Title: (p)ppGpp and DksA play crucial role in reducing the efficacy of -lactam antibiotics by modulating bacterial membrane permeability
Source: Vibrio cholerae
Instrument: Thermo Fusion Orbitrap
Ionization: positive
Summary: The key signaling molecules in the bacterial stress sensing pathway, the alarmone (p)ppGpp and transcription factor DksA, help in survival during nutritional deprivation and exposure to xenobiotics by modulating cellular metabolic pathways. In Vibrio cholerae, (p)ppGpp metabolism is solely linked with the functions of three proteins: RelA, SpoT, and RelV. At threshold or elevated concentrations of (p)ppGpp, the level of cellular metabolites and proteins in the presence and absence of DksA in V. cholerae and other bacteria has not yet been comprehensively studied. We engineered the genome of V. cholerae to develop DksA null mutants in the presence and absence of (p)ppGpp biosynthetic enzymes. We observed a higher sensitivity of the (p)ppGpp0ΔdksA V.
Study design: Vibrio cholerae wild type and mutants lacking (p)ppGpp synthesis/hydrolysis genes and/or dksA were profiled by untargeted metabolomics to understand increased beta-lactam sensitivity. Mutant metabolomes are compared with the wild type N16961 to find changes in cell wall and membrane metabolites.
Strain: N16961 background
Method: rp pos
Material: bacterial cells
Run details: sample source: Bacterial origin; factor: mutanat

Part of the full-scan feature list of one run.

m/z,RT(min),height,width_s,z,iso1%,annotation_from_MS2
663.4656,11.30,4.0e4,7,-,-,
707.4902,11.30,3.8e4,13,-,-,
482.4053,11.33,2.1e5,11,1,23,C25H56NO7+
443.3342,11.33,2.0e5,11,1,27,
526.4313,11.33,2.0e5,11,1,27,C27H60NO8+
487.3607,11.33,1.9e5,11,1,29,
570.4577,11.33,1.5e5,11,1,34,
531.3866,11.33,1.4e5,11,1,30,
575.4130,11.33,1.3e5,11,1,33,
614.4842,11.33,1.2e5,11,1,35,
438.3788,11.33,1.2e5,11,1,27,
465.3786,11.33,9.0e4,11,1,28,
619.4390,11.33,8.6e4,13,1,38,
399.3082,11.33,8.5e4,9,-,-,
485.2874,11.33,8.5e4,9,1,22,
467.2769,11.33,7.8e4,7,-,-,
676.4921,11.33,7.2e4,21,1,41,
658.5103,11.33,7.0e4,11,1,34,
509.4049,11.33,6.5e4,13,1,31,
421.3525,11.33,5.9e4,7,1,27,
394.3529,11.33,5.4e4,9,-,-,
553.4311,11.33,5.0e4,13,1,32,
377.3262,11.33,4.8e4,9,-,-,
507.2696,11.33,4.2e4,9,-,-,
457.3136,11.33,4.1e4,7,-,-,
702.5349,11.33,3.8e4,9,1,41,
597.4574,11.33,3.8e4,11,-,-,
427.3895,11.36,4.4e5,7,-,-,
300.2897,11.36,1.8e5,7,-,-,NAE 16:0; C18H37NO2 [M+H]+
413.2875,11.36,4.3e4,5,-,-,
291.1955,11.36,4.2e4,14,-,-,
625.5507,11.39,5.5e5,14,1,40,C37H73N2O5+
364.7305,11.39,4.1e5,28,2,43,
356.3522,11.39,1.5e5,7,1,23,C22H46NO2+
709.4799,11.39,1.3e5,21,1,14,
357.2432,11.39,7.0e4,27,-,-,
410.4720,11.39,4.3e4,11,1,28,
256.2635,11.42,4.3e5,7,-,-,Palmitamide; C16H33NO [M+H]+
670.4666,11.42,2.5e5,11,1,49,C40H64NO7+
675.4220,11.42,7.2e4,11,1,42,
706.5008,11.42,3.9e4,16,1,41,
568.5662,11.45,2.4e6,18,1,40,C36H74NO3+
494.3236,11.48,8.4e4,5,-,-,
664.4797,11.48,7.5e4,12,-,-,
732.5172,11.48,7.0e4,18,1,45,
624.6287,11.51,1.2e6,34,1,43,C40H82NO3+
515.4128,11.51,2.2e5,48,-,-,
259.2056,11.51,1.1e5,14,1,22,
704.5227,11.51,7.7e4,58,1,43,
336.3258,11.51,7.7e4,7,-,-,
521.4564,11.51,3.9e4,32,1,43,
532.4393,11.54,2.7e5,51,1,34,
101.0962,11.54,1.6e5,32,1,8,
717.4682,11.54,7.5e4,58,1,46,
511.3030,11.54,7.3e4,9,1,29,
522.5969,11.54,7.2e4,23,1,46,
746.5696,11.54,5.9e4,53,1,52,
493.2923,11.54,4.9e4,9,-,-,
695.4854,11.54,4.6e4,34,1,40,
350.7148,11.54,4.0e4,16,2,43,
523.4720,11.57,1.7e5,62,1,35,C33H64O5 [M+H-H2O]+
74.0966,11.57,8.0e4,48,-,-,
712.5118,11.57,5.1e4,23,-,-,
722.4873,11.57,5.1e4,26,2,112,
533.2849,11.57,4.5e4,9,-,-,
549.4876,11.59,6.7e5,32,1,38,C35H65O4+
719.5416,11.59,2.6e5,28,-,-,
326.3054,11.59,9.9e4,7,-,-,
228.2322,11.62,3.3e5,7,1,15,C14H30NO+
537.3947,11.62,2.8e5,51,1,32,
738.5275,11.62,2.1e5,26,1,42,PG 32:1; C38H73O10P [M+NH4]+
339.1844,11.62,1.1e5,7,1,19,
504.8509,11.62,5.8e4,5,2,60,
716.5228,11.68,7.1e6,23,1,43,PE 34:2; C39H74NO8P [M+H]+
743.4832,11.68,3.6e5,28,1,42,C38H73O10P [M+Na]+
721.5012,11.68,2.7e5,30,1,46,C38H73O10P [M+H]+
282.2792,11.68,2.1e5,7,1,17,
353.2663,11.68,2.0e5,7,1,19,
369.7497,11.68,1.2e5,25,1,10,
331.2844,11.68,4.7e4,7,-,-,
391.2844,11.71,6.2e5,11,1,25,
738.5044,11.71,4.7e5,25,1,42,C39H74NO8P [M+Na]+
413.2663,11.71,4.1e5,9,1,25,
735.4958,11.71,1.3e5,18,2,82,
747.5169,11.71,5.3e4,32,-,-,
737.9851,11.71,4.8e4,21,2,68,
720.5437,11.71,4.3e4,23,-,-,
377.7385,11.77,7.8e5,21,2,43,
370.2512,11.77,7.3e4,23,-,-,
540.4470,11.77,5.8e4,11,-,-,
378.7466,11.77,5.2e4,25,2,49,
584.4733,11.77,3.8e4,9,1,39,
87.0806,11.80,1.1e5,39,-,-,
457.3500,11.80,1.0e5,11,1,26,
496.4208,11.80,6.2e4,11,-,-,
501.3762,11.80,5.6e4,12,1,29,
413.3238,11.80,4.5e4,11,-,-,
452.3946,11.80,4.3e4,11,1,26,
800.4749,11.80,3.9e4,21,1,49,
759.4477,11.83,1.1e5,25,1,41,
101.0033,11.86,8.0e4,46,-,-,
760.4859,11.86,3.8e4,23,1,36,
166.9849,11.89,5.0e4,170,-,-,
149.0122,11.95,4.9e5,46,1,4,
84.9599,11.95,4.5e5,46,-,-,
133.0347,11.95,2.4e5,64,-,-,
102.9704,11.95,1.2e5,44,-,-,
101.0085,11.95,4.8e4,76,1,15,
162.9737,11.95,3.8e4,34,-,-,
116.9861,11.98,1.1e6,44,1,2,
134.9966,11.98,4.8e5,44,1,3,
162.9914,11.98,9.6e4,32,-,-,
103.9782,11.98,3.9e4,39,-,-,
441.2977,12.01,3.9e4,66,1,32,
142.9494,12.01,3.8e4,34,-,-,
297.2400,12.04,3.8e5,76,1,19,
283.2244,12.04,2.0e5,75,1,19,C15H32NaO3+
301.1687,12.04,1.4e5,43,-,-,
309.2036,12.04,9.3e4,90,1,19,
140.9525,12.04,7.0e4,36,-,-,
120.9809,12.04,4.9e4,44,-,-,
301.1411,12.04,4.3e4,76,-,-,
148.9758,12.04,3.7e4,25,-,-,
172.9787,12.07,3.8e4,34,-,-,
184.0581,12.10,4.1e4,34,-,-,
239.1618,12.13,1.2e5,87,-,-,
221.1536,12.13,4.5e4,27,-,-,C14H21O2+
127.0347,12.22,9.3e4,41,-,-,
155.0295,12.22,8.6e4,34,-,-,
141.0139,12.22,4.3e4,43,-,-,
136.0734,12.25,6.6e4,83,-,-,
221.1536,12.28,4.9e4,9,-,-,C14H21O2+
162.9914,12.57,5.0e4,14,-,-,
181.0287,12.60,5.5e4,25,-,-,
125.0390,12.69,1.8e5,71,1,3,
153.0339,12.69,7.3e4,53,-,-,
181.0288,12.72,5.2e4,36,-,-,
162.9914,12.81,3.7e4,9,-,-,
73.0650,13.52,5.0e4,69,-,-,
